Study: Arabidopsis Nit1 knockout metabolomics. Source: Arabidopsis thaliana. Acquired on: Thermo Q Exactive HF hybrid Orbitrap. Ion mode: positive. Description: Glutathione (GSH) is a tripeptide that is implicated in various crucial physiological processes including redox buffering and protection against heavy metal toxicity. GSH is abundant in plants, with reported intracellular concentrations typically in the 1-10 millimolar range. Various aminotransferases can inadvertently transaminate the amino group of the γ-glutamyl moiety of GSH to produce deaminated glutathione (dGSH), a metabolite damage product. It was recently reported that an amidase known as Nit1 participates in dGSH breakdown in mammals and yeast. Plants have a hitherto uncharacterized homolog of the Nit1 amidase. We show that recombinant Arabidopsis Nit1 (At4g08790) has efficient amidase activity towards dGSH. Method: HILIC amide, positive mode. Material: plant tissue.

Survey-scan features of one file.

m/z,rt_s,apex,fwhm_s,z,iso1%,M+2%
114.0915,404,2.8e6,2,1,6,-
129.1387,404,1.3e6,5,1,9,-
169.0739,404,1.0e6,2,1,9,8
205.0974,405,4.4e6,2,1,10,-
124.9228,405,1.8e6,2,-,-,-
188.0708,405,1.5e6,2,1,13,-
214.1018,405,5.6e5,10,-,-,-
273.0485,405,5.3e5,3,-,-,-
118.0652,405,1.5e6,6,-,-,-
325.9597,406,7.8e5,2,-,-,-
103.0544,406,7.7e5,3,-,-,-
409.9211,406,7.1e5,3,1,14,31
380.2184,407,1.4e6,2,1,20,-
741.2245,407,5.8e5,2,1,38,-
418.1742,407,5.4e5,3,-,-,-
337.0720,408,3.0e6,3,1,11,12
118.0652,409,1.0e6,6,-,-,-
234.1257,410,1.4e6,9,-,-,-
201.0890,410,9.5e5,11,-,-,-
163.0901,410,6.9e5,3,-,-,-
122.9190,410,6.7e5,4,-,-,-
123.9279,411,1.6e6,5,-,-,-
79.9898,411,1.3e6,6,-,-,-
160.1082,412,1.8e6,3,1,8,-
880.5754,412,6.1e5,5,1,25,31
626.6932,412,2.5e6,6,1,7,63
710.6549,413,1.5e6,5,1,21,81
144.1021,413,1.3e6,4,-,-,-
132.1020,413,3.6e6,4,1,6,-
294.8434,413,2.3e6,6,1,3,6
182.0580,413,1.6e6,3,1,5,4
208.0138,413,1.2e6,3,-,-,-
794.6158,413,9.7e5,6,1,36,91
210.8824,413,8.9e5,6,-,-,-
546.7283,413,8.7e5,5,-,-,-
72.7102,413,8.1e5,5,-,-,-
556.0150,413,2.7e6,3,1,17,31
79.9898,413,1.3e6,4,-,-,-
518.0591,413,1.2e6,3,1,18,21
240.0821,413,1.2e6,11,-,-,-
400.1461,413,1.1e6,3,1,17,-
126.9209,413,1.1e6,7,-,-,-
462.7664,413,8.7e5,5,-,-,-
242.0614,413,8.1e5,4,-,-,-
86.0965,413,6.9e5,4,-,-,-
72.7114,413,5.8e5,6,-,-,-
438.1023,413,5.6e5,3,-,-,-
878.5772,413,5.3e5,6,1,64,-
184.0195,414,6.9e5,12,-,-,-
238.0931,414,6.4e5,3,1,10,-
146.0811,414,7.2e5,21,-,-,-
307.0792,415,2.2e6,3,1,14,-
118.0652,416,1.4e6,2,-,-,-
102.1278,416,8.1e5,4,-,-,-
74.0965,416,4.3e6,5,-,-,-
113.1074,416,1.6e6,3,-,-,-
188.1105,416,1.3e6,14,1,10,-
129.1387,416,8.6e5,15,1,8,-
310.0779,416,7.5e5,9,-,-,-
87.0919,417,8.9e5,3,1,7,-
396.0551,418,8.9e5,2,1,12,16
98.0965,418,6.3e5,3,1,5,-
88.0758,418,3.9e6,7,-,-,-
268.0674,418,1.5e6,3,1,10,10
87.0918,418,1.0e6,10,-,-,-
102.1278,418,9.1e5,15,1,8,-
214.0802,419,5.7e5,4,-,-,-
145.0795,420,2.4e6,8,-,-,-
150.0948,420,3.3e6,2,1,7,4
147.0475,420,1.1e6,2,-,-,-
164.0741,420,8.4e5,3,-,-,-
130.0863,420,2.5e6,2,1,6,-
188.0507,420,1.0e6,2,-,-,-
126.1368,421,2.1e6,3,-,-,-
128.1401,421,9.3e5,3,-,-,-
291.2343,421,2.0e6,2,1,11,-
282.1779,421,1.2e6,3,-,-,-
146.0635,422,3.4e6,14,-,-,-
474.1611,422,1.4e6,2,1,22,-
279.1342,422,5.5e5,2,-,-,-
263.0530,422,1.4e6,2,-,-,-
74.0601,422,9.9e5,8,-,-,-
84.0445,422,9.0e5,9,-,-,-
92.0370,422,5.4e5,8,-,-,-
74.0965,423,4.2e6,4,-,-,-
208.0139,424,1.0e6,3,-,-,-
260.0534,425,1.8e6,15,1,9,-
163.1330,425,1.7e6,19,-,-,-
74.0601,425,7.9e5,2,-,-,-
118.0653,426,1.5e6,8,1,11,-
235.0571,426,9.8e5,5,1,10,11
332.1342,427,8.6e5,6,1,17,8
492.1393,427,7.0e5,2,1,18,16
88.0758,428,4.1e6,7,-,-,-
412.1826,428,2.1e6,2,1,19,8
139.9148,428,1.0e6,19,-,-,-
74.0601,428,9.6e5,3,-,-,-
186.1602,428,9.5e5,3,1,10,-
146.0635,429,3.6e6,2,-,-,-
131.1292,429,2.5e6,13,-,-,-
